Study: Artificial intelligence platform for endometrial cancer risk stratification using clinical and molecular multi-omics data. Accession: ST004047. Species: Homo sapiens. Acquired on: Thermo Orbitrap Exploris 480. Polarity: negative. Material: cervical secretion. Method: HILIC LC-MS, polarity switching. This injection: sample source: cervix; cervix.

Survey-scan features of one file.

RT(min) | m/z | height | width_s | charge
3.02 | 391.066 | 4.7e5 | 22 | -
3.02 | 802.557 | 4.5e5 | 7 | -
3.02 | 800.543 | 4.2e5 | 6 | -
3.02 | 201.026 | 4.1e5 | 9 | -
3.02 | 118.927 | 3.1e5 | 32 | -
3.02 | 401.049 | 2.9e5 | 7 | -
3.02 | 152.035 | 2.5e5 | 23 | -
3.03 | 455.155 | 5.7e5 | 8 | -
3.03 | 187.018 | 5.5e5 | 11 | -
3.03 | 105.019 | 4.0e5 | 17 | -
3.03 | 422.181 | 3.9e5 | 13 | -
3.03 | 167.046 | 3.8e5 | 11 | -
3.03 | 282.029 | 3.6e5 | 14 | -
3.03 | 324.181 | 3.5e5 | 32 | -
3.03 | 220.147 | 3.2e5 | 31 | -
3.03 | 226.816 | 3.1e5 | 12 | -
3.04 | 137.036 | 2.1e6 | 7 | -
3.04 | 552.273 | 1.1e6 | 3 | 1
3.04 | 824.521 | 1.1e6 | 7 | 1
3.04 | 339.200 | 8.3e5 | 27 | -
3.04 | 480.310 | 8.3e5 | 5 | -
3.04 | 297.153 | 4.9e5 | 21 | -
3.04 | 137.024 | 4.3e5 | 8 | -
3.04 | 212.839 | 3.3e5 | 13 | -
3.04 | 375.969 | 3.2e5 | 7 | -
3.04 | 339.229 | 2.9e5 | 16 | -
3.04 | 554.288 | 2.9e5 | 3 | -
3.04 | 214.020 | 2.5e5 | 7 | -
3.04 | 147.069 | 2.2e5 | 4 | -
3.05 | 197.808 | 2.4e6 | 3 | -
3.05 | 326.110 | 1.3e6 | 9 | -
3.05 | 115.015 | 7.6e5 | 9 | -
3.05 | 93.046 | 6.2e5 | 7 | -
3.05 | 254.115 | 4.7e5 | 9 | -
3.05 | 113.049 | 3.6e5 | 9 | -
3.05 | 201.007 | 3.1e5 | 5 | -
3.05 | 772.514 | 2.6e5 | 6 | -
3.06 | 227.013 | 2.0e6 | 11 | 1
3.06 | 273.028 | 1.1e6 | 7 | -
3.06 | 100.004 | 1.0e6 | 28 | -
3.06 | 80.917 | 9.4e5 | 33 | -
3.06 | 774.528 | 8.9e5 | 7 | 1
3.06 | 78.919 | 8.7e5 | 35 | -
3.06 | 586.232 | 7.5e5 | 3 | -
3.06 | 115.921 | 6.1e5 | 29 | -
3.06 | 478.294 | 5.6e5 | 5 | -
3.06 | 465.304 | 4.4e5 | 19 | -
3.06 | 303.233 | 3.5e5 | 3 | -
3.06 | 284.125 | 3.3e5 | 24 | -
3.06 | 149.028 | 2.9e5 | 7 | -
3.06 | 497.288 | 2.6e5 | 15 | -
3.06 | 138.031 | 2.5e5 | 30 | -
3.06 | 147.045 | 2.4e5 | 14 | -
3.08 | 237.091 | 2.4e6 | 7 | 1
3.08 | 165.019 | 2.2e6 | 9 | 1
3.08 | 121.030 | 2.1e6 | 31 | -
3.08 | 242.115 | 1.8e6 | 7 | -
3.08 | 129.056 | 1.4e6 | 26 | -
3.08 | 403.123 | 7.7e5 | 6 | -
3.08 | 295.112 | 7.2e5 | 15 | -
3.08 | 100.934 | 7.1e5 | 35 | -
3.08 | 286.772 | 6.9e5 | 14 | -
3.08 | 434.295 | 6.7e5 | 6 | -
3.08 | 617.201 | 5.8e5 | 16 | -
3.08 | 196.048 | 5.7e5 | 6 | -
3.08 | 302.746 | 5.1e5 | 18 | -
3.08 | 282.778 | 5.1e5 | 15 | -
3.08 | 405.120 | 4.7e5 | 5 | -
3.08 | 495.273 | 4.7e5 | 31 | -
3.08 | 530.287 | 4.1e5 | 3 | -
3.08 | 298.024 | 3.5e5 | 10 | -
3.08 | 230.067 | 2.9e5 | 15 | -
3.08 | 293.118 | 2.9e5 | 5 | -
3.08 | 415.957 | 2.7e5 | 7 | -
3.08 | 848.566 | 2.6e5 | 5 | -
3.08 | 224.819 | 2.6e5 | 13 | -
3.08 | 99.045 | 2.5e5 | 5 | -
3.08 | 277.036 | 2.2e5 | 3 | -
3.09 | 506.289 | 3.2e6 | 3 | 1
3.09 | 117.056 | 2.6e6 | 7 | -
3.09 | 357.998 | 2.4e6 | 10 | 1
3.09 | 200.093 | 1.1e6 | 7 | -
3.09 | 315.041 | 1.0e6 | 33 | -
3.09 | 270.798 | 6.5e5 | 15 | -
3.09 | 373.972 | 6.2e5 | 9 | -
3.09 | 477.262 | 6.0e5 | 29 | -
3.09 | 564.248 | 5.3e5 | 4 | -
3.09 | 96.960 | 4.9e5 | 33 | -
3.09 | 210.842 | 4.3e5 | 18 | -
3.09 | 215.104 | 3.5e5 | 9 | -
3.09 | 382.177 | 2.9e5 | 6 | -
3.09 | 351.172 | 2.6e5 | 3 | -
3.10 | 481.281 | 2.2e6 | 7 | 1
3.10 | 325.184 | 1.3e6 | 29 | -
3.10 | 311.169 | 1.3e6 | 31 | -
3.10 | 287.161 | 1.0e6 | 9 | -
3.10 | 365.227 | 7.8e5 | 6 | -
3.10 | 198.992 | 7.0e5 | 15 | -
3.10 | 205.029 | 5.6e5 | 29 | -
3.10 | 476.279 | 4.8e5 | 5 | -
3.10 | 368.074 | 4.2e5 | 14 | -
3.10 | 408.110 | 3.3e5 | 5 | -
3.10 | 435.134 | 3.2e5 | 5 | -
3.10 | 282.146 | 3.1e5 | 11 | -
3.10 | 658.418 | 2.9e5 | 3 | -
3.10 | 634.409 | 2.2e5 | 4 | -
3.10 | 548.103 | 2.2e5 | 5 | -
3.10 | 130.087 | 2.2e5 | 15 | -
3.11 | 350.151 | 1.7e6 | 6 | 1
3.11 | 268.801 | 9.0e5 | 15 | -
3.11 | 510.253 | 6.4e5 | 5 | -
3.11 | 254.623 | 5.6e5 | 7 | -
3.11 | 300.749 | 5.6e5 | 18 | -
3.11 | 139.007 | 3.3e5 | 8 | -
3.11 | 492.346 | 2.8e5 | 16 | -
3.11 | 192.083 | 2.5e5 | 7 | -
3.11 | 195.077 | 2.4e5 | 4 | -
3.11 | 272.795 | 2.4e5 | 11 | -
3.11 | 489.359 | 2.2e5 | 5 | -
3.12 | 75.009 | 1.4e6 | 54 | -
3.12 | 343.995 | 1.4e6 | 31 | -
3.12 | 562.232 | 5.1e5 | 3 | -
3.12 | 260.067 | 4.6e5 | 7 | -
3.12 | 146.046 | 4.0e5 | 7 | -
3.12 | 258.125 | 3.0e5 | 11 | -
3.13 | 504.273 | 2.4e6 | 3 | 1
3.13 | 72.993 | 1.1e6 | 29 | -
3.13 | 342.240 | 1.0e6 | 8 | -
3.13 | 452.278 | 1.0e6 | 6 | 1
3.13 | 284.775 | 9.3e5 | 15 | -
3.13 | 206.082 | 7.6e5 | 10 | -
3.13 | 266.804 | 6.1e5 | 14 | -
3.13 | 449.255 | 3.9e5 | 3 | -
3.13 | 298.752 | 3.6e5 | 13 | -
3.13 | 406.263 | 3.5e5 | 5 | -
3.13 | 208.845 | 3.4e5 | 12 | -
3.13 | 245.078 | 2.2e5 | 11 | -
3.14 | 162.031 | 1.1e6 | 10 | -
3.14 | 117.929 | 9.0e5 | 32 | -
3.14 | 335.114 | 6.3e5 | 9 | -
3.14 | 216.034 | 5.8e5 | 8 | -
3.14 | 374.211 | 4.5e5 | 8 | -
3.14 | 553.307 | 3.9e5 | 10 | -
3.14 | 118.970 | 3.9e5 | 19 | -
3.14 | 309.207 | 3.5e5 | 16 | -
3.14 | 121.944 | 3.0e5 | 31 | -
3.14 | 210.044 | 2.9e5 | 5 | -
3.14 | 327.108 | 2.7e5 | 5 | -
3.14 | 337.112 | 2.5e5 | 5 | -
3.14 | 256.130 | 2.4e5 | 6 | -
3.15 | 355.224 | 1.7e6 | 7 | 1
3.15 | 218.031 | 6.4e5 | 22 | -
3.15 | 581.224 | 4.6e5 | 10 | -
3.15 | 172.040 | 2.5e5 | 7 | -
3.16 | 260.114 | 3.8e5 | 8 | -
3.16 | 198.114 | 3.2e5 | 17 | -
3.16 | 95.976 | 2.7e5 | 33 | -
3.17 | 188.035 | 1.6e6 | 8 | -
3.17 | 144.046 | 1.3e6 | 9 | -
3.17 | 330.146 | 2.3e5 | 4 | -
3.19 | 251.079 | 1.6e6 | 9 | 1
3.19 | 240.124 | 3.4e5 | 12 | -
3.19 | 429.243 | 2.9e5 | 22 | -
3.19 | 88.040 | 2.2e5 | 5 | -
3.19 | 206.024 | 2.2e5 | 5 | -
3.20 | 375.130 | 4.3e5 | 5 | -
3.20 | 78.959 | 2.2e5 | 29 | -
3.21 | 97.004 | 1.3e6 | 9 | -
3.21 | 373.133 | 9.1e5 | 6 | -
3.21 | 273.007 | 8.8e5 | 9 | -
3.21 | 119.947 | 8.4e5 | 31 | -
3.21 | 214.995 | 5.5e5 | 10 | -
3.21 | 229.119 | 4.8e5 | 8 | -
3.21 | 427.228 | 4.1e5 | 3 | -
3.21 | 522.273 | 3.8e5 | 13 | -
3.21 | 389.108 | 3.0e5 | 3 | -
3.21 | 256.120 | 2.8e5 | 15 | -
3.21 | 561.380 | 2.5e5 | 5 | -
3.21 | 98.029 | 2.5e5 | 7 | -
3.22 | 114.031 | 1.6e6 | 8 | -
3.22 | 556.304 | 1.3e6 | 7 | 1
3.22 | 285.989 | 8.1e5 | 29 | -
3.22 | 74.025 | 5.6e5 | 55 | -
3.22 | 255.135 | 4.0e5 | 12 | -
3.22 | 250.058 | 3.2e5 | 11 | -
3.22 | 140.010 | 2.8e5 | 8 | -
3.23 | 552.273 | 1.5e6 | 5 | 1
3.23 | 155.983 | 9.0e5 | 30 | -
3.23 | 586.232 | 8.6e5 | 6 | -
3.23 | 113.024 | 7.0e5 | 43 | -
3.23 | 160.999 | 6.3e5 | 9 | -
3.23 | 554.288 | 6.2e5 | 5 | -
3.23 | 201.113 | 5.6e5 | 9 | -
3.23 | 130.015 | 4.2e5 | 25 | -
3.23 | 136.049 | 4.0e5 | 8 | -
3.23 | 247.059 | 3.1e5 | 13 | -
3.23 | 157.980 | 3.0e5 | 29 | -
3.23 | 298.965 | 2.5e5 | 7 | -
3.23 | 187.098 | 2.5e5 | 11 | -
3.24 | 224.054 | 6.8e5 | 11 | -
3.24 | 303.233 | 6.6e5 | 7 | -
3.24 | 130.051 | 4.9e5 | 11 | -
3.24 | 532.304 | 3.6e5 | 4 | -
3.24 | 204.053 | 3.4e5 | 9 | -
3.24 | 113.036 | 3.2e5 | 39 | -
3.24 | 339.095 | 3.0e5 | 4 | -
3.24 | 278.024 | 2.6e5 | 4 | -
3.24 | 229.069 | 2.4e5 | 5 | -
3.24 | 392.078 | 2.3e5 | 13 | -
3.24 | 126.020 | 2.2e5 | 11 | -
3.24 | 76.970 | 2.2e5 | 25 | -
3.25 | 254.983 | 1.9e6 | 9 | 1
3.25 | 263.054 | 1.8e6 | 9 | -
3.25 | 185.043 | 6.8e5 | 11 | -
3.25 | 307.080 | 6.6e5 | 5 | -
3.25 | 530.287 | 6.0e5 | 5 | -
3.25 | 157.062 | 5.2e5 | 12 | -
3.25 | 296.968 | 4.1e5 | 8 | -
3.25 | 229.048 | 3.5e5 | 10 | -
3.25 | 361.077 | 2.8e5 | 3 | -
3.25 | 117.035 | 2.3e5 | 7 | -
3.26 | 203.033 | 1.9e6 | 9 | 1
3.26 | 385.091 | 1.6e6 | 7 | 1
3.26 | 166.994 | 8.2e5 | 40 | -
3.26 | 564.249 | 6.4e5 | 6 | -
3.26 | 261.135 | 5.8e5 | 7 | -
3.26 | 134.037 | 5.5e5 | 9 | -
3.26 | 146.025 | 5.0e5 | 48 | -
3.26 | 83.025 | 4.3e5 | 41 | -
3.26 | 339.071 | 3.5e5 | 11 | -
3.26 | 307.228 | 2.7e5 | 42 | -
3.26 | 222.061 | 2.6e5 | 4 | -
3.26 | 167.035 | 2.6e5 | 7 | -
3.26 | 112.999 | 2.4e5 | 28 | -
3.26 | 107.050 | 2.4e5 | 7 | -
3.28 | 386.212 | 3.2e6 | 9 | 1
3.28 | 253.093 | 1.4e6 | 10 | -
3.28 | 119.050 | 1.3e6 | 7 | -
3.28 | 85.030 | 1.2e6 | 12 | -
3.28 | 401.064 | 8.7e5 | 7 | 1
3.28 | 193.072 | 8.1e5 | 12 | -
3.28 | 266.028 | 8.0e5 | 8 | -
3.28 | 219.007 | 7.4e5 | 9 | -
3.28 | 196.999 | 4.4e5 | 8 | -
3.28 | 258.055 | 3.8e5 | 23 | -
3.28 | 285.036 | 3.7e5 | 8 | -
3.28 | 96.009 | 3.5e5 | 44 | -
3.28 | 333.060 | 2.9e5 | 6 | -
3.28 | 390.063 | 2.8e5 | 35 | -
3.28 | 344.998 | 2.3e5 | 26 | -
3.28 | 888.566 | 2.3e5 | 5 | -
3.29 | 605.167 | 1.0e6 | 4 | 1
3.29 | 267.066 | 5.1e5 | 7 | -
3.29 | 282.252 | 5.1e5 | 31 | -
3.29 | 151.040 | 4.8e5 | 9 | -
3.29 | 238.988 | 4.5e5 | 7 | -
3.29 | 279.028 | 3.8e5 | 9 | -
3.29 | 260.991 | 3.4e5 | 8 | -
3.29 | 88.004 | 3.1e5 | 31 | -
3.29 | 186.978 | 3.0e5 | 7 | -
3.29 | 97.041 | 2.6e5 | 40 | -
3.30 | 283.264 | 2.4e6 | 50 | -
3.30 | 312.077 | 7.6e5 | 8 | -
3.30 | 326.198 | 7.3e5 | 23 | 1
3.30 | 72.009 | 6.9e5 | 52 | -
3.30 | 119.017 | 6.4e5 | 31 | -
3.30 | 331.078 | 4.2e5 | 7 | -
3.30 | 312.172 | 3.2e5 | 22 | -
3.30 | 256.045 | 3.0e5 | 23 | -
3.30 | 467.180 | 2.9e5 | 10 | -
3.30 | 423.047 | 2.6e5 | 5 | -
3.30 | 276.965 | 2.2e5 | 5 | -
3.31 | 115.004 | 1.9e6 | 15 | -
3.31 | 124.007 | 1.7e6 | 7 | -
3.31 | 243.135 | 1.0e6 | 7 | -
3.31 | 388.065 | 9.1e5 | 33 | -
3.31 | 345.059 | 6.8e5 | 41 | -
3.31 | 275.104 | 6.3e5 | 8 | -
3.31 | 224.068 | 6.0e5 | 37 | -
3.31 | 449.255 | 5.4e5 | 7 | -
3.31 | 114.934 | 4.9e5 | 29 | -
3.31 | 352.224 | 4.0e5 | 10 | -
3.31 | 241.102 | 4.0e5 | 8 | -
3.31 | 562.232 | 3.7e5 | 5 | -
3.31 | 100.040 | 3.5e5 | 15 | -
3.31 | 95.952 | 3.4e5 | 31 | -
3.31 | 444.171 | 3.3e5 | 9 | -
3.31 | 190.018 | 3.1e5 | 10 | -
3.31 | 131.010 | 3.0e5 | 6 | -
3.31 | 98.021 | 3.0e5 | 23 | -
3.31 | 413.248 | 2.9e5 | 29 | -
3.31 | 166.984 | 2.4e5 | 32 | -
3.32 | 254.623 | 1.3e6 | 6 | 2
3.32 | 296.008 | 1.3e6 | 8 | -
3.32 | 510.253 | 1.0e6 | 5 | 1
3.32 | 73.030 | 9.5e5 | 48 | -
3.32 | 99.009 | 9.5e5 | 27 | -
3.32 | 257.151 | 5.2e5 | 7 | -
3.32 | 501.247 | 3.3e5 | 9 | -
3.32 | 337.236 | 2.9e5 | 30 | -
3.32 | 217.065 | 2.6e5 | 4 | -
3.32 | 83.014 | 2.4e5 | 31 | -
3.32 | 255.631 | 2.3e5 | 3 | -
3.32 | 273.171 | 2.3e5 | 12 | -
3.33 | 256.236 | 1.4e6 | 53 | -
3.33 | 314.019 | 9.1e5 | 7 | -
3.33 | 357.107 | 5.1e5 | 6 | -
3.33 | 213.023 | 3.6e5 | 6 | -
3.33 | 269.249 | 2.9e5 | 35 | -
3.33 | 216.041 | 2.9e5 | 9 | -
3.33 | 180.078 | 2.8e5 | 26 | -
3.33 | 171.078 | 2.6e5 | 6 | -
3.33 | 206.021 | 2.5e5 | 19 | -
3.33 | 183.077 | 2.4e5 | 19 | -
3.34 | 164.058 | 2.2e6 | 11 | -
3.34 | 235.070 | 1.3e6 | 7 | -
3.34 | 211.026 | 1.0e6 | 6 | -
3.34 | 685.529 | 6.1e5 | 3 | -
3.34 | 86.025 | 5.3e5 | 43 | -
3.34 | 148.040 | 4.9e5 | 33 | -
3.34 | 301.130 | 4.3e5 | 9 | -
3.34 | 759.565 | 3.6e5 | 3 | -
3.34 | 382.091 | 2.9e5 | 7 | -
3.34 | 329.124 | 2.6e5 | 3 | -
3.35 | 153.067 | 2.8e6 | 7 | 1
3.35 | 212.129 | 1.1e6 | 7 | -
3.35 | 809.808 | 5.7e5 | 21 | -
3.35 | 305.055 | 3.4e5 | 8 | -
3.35 | 321.146 | 3.0e5 | 13 | -
3.35 | 215.094 | 2.7e5 | 7 | -
3.35 | 100.029 | 2.3e5 | 32 | -
3.35 | 126.996 | 2.2e5 | 44 | -
3.36 | 254.034 | 1.5e6 | 7 | -
3.36 | 274.081 | 7.4e5 | 8 | -
3.36 | 544.377 | 3.5e5 | 3 | -
3.36 | 199.182 | 3.5e5 | 11 | -
3.36 | 111.009 | 2.5e5 | 27 | -
3.37 | 321.099 | 1.7e6 | 10 | 1
3.37 | 236.010 | 1.4e6 | 7 | -
3.37 | 158.061 | 1.2e6 | 36 | -
3.37 | 316.167 | 9.6e5 | 9 | -
3.37 | 301.159 | 8.7e5 | 7 | -
3.37 | 374.176 | 7.3e5 | 9 | -
3.37 | 345.143 | 6.9e5 | 7 | -
3.37 | 260.054 | 6.8e5 | 7 | -
3.37 | 184.098 | 6.6e5 | 10 | -
3.37 | 299.065 | 5.9e5 | 7 | -
3.37 | 384.154 | 4.8e5 | 7 | -
3.37 | 558.335 | 4.8e5 | 9 | -
3.37 | 238.007 | 4.2e5 | 5 | -
3.37 | 337.076 | 3.8e5 | 20 | -
3.37 | 165.077 | 3.8e5 | 10 | -
3.37 | 261.055 | 3.7e5 | 21 | -
3.37 | 197.943 | 3.6e5 | 5 | -
3.37 | 348.118 | 3.6e5 | 9 | -
3.37 | 200.033 | 3.1e5 | 8 | -
3.37 | 354.107 | 3.0e5 | 4 | -
3.37 | 132.923 | 2.5e5 | 18 | -
3.37 | 275.071 | 2.4e5 | 5 | -
3.39 | 134.061 | 1.9e6 | 7 | 1
3.39 | 518.362 | 8.1e5 | 3 | -
3.39 | 173.046 | 7.6e5 | 7 | -
3.39 | 161.046 | 6.6e5 | 14 | -
3.39 | 141.980 | 5.0e5 | 8 | -
3.39 | 219.150 | 4.1e5 | 6 | -
3.39 | 910.553 | 3.7e5 | 3 | -
3.39 | 88.040 | 2.8e5 | 37 | -
3.39 | 288.620 | 2.8e5 | 7 | -
3.39 | 114.056 | 2.7e5 | 40 | -
3.39 | 243.049 | 2.6e5 | 7 | -
3.39 | 166.014 | 2.2e5 | 40 | -
3.40 | 266.023 | 7.4e5 | 7 | -
3.40 | 319.086 | 5.1e5 | 8 | -
3.40 | 273.146 | 3.3e5 | 7 | -
3.40 | 95.935 | 2.9e5 | 7 | -
3.40 | 346.106 | 2.4e5 | 5 | -
3.41 | 200.129 | 2.9e6 | 8 | 1
3.41 | 246.044 | 8.6e5 | 7 | -
3.41 | 193.002 | 6.5e5 | 21 | -
3.41 | 388.188 | 3.0e5 | 11 | -
3.41 | 193.062 | 2.9e5 | 5 | -
3.41 | 329.079 | 2.5e5 | 5 | -
3.41 | 285.122 | 2.3e5 | 6 | -
3.41 | 943.507 | 2.3e5 | 4 | -
3.42 | 180.034 | 3.0e6 | 7 | 1
3.42 | 188.093 | 2.7e6 | 7 | 1
3.42 | 80.965 | 1.8e6 | 2 | -
3.42 | 883.533 | 1.7e6 | 5 | 1
3.42 | 605.166 | 1.6e6 | 5 | 1
3.42 | 182.013 | 9.7e5 | 7 | -
3.42 | 101.061 | 7.1e5 | 40 | -
3.42 | 372.197 | 6.7e5 | 8 | -
3.42 | 291.072 | 5.2e5 | 35 | -
3.42 | 289.140 | 4.6e5 | 10 | -
3.42 | 263.104 | 4.3e5 | 9 | -
3.42 | 231.077 | 4.1e5 | 7 | -
3.42 | 210.088 | 3.4e5 | 9 | -
3.42 | 98.396 | 3.1e5 | 3 | -
3.42 | 293.043 | 3.0e5 | 8 | -
3.42 | 913.578 | 2.7e5 | 4 | -
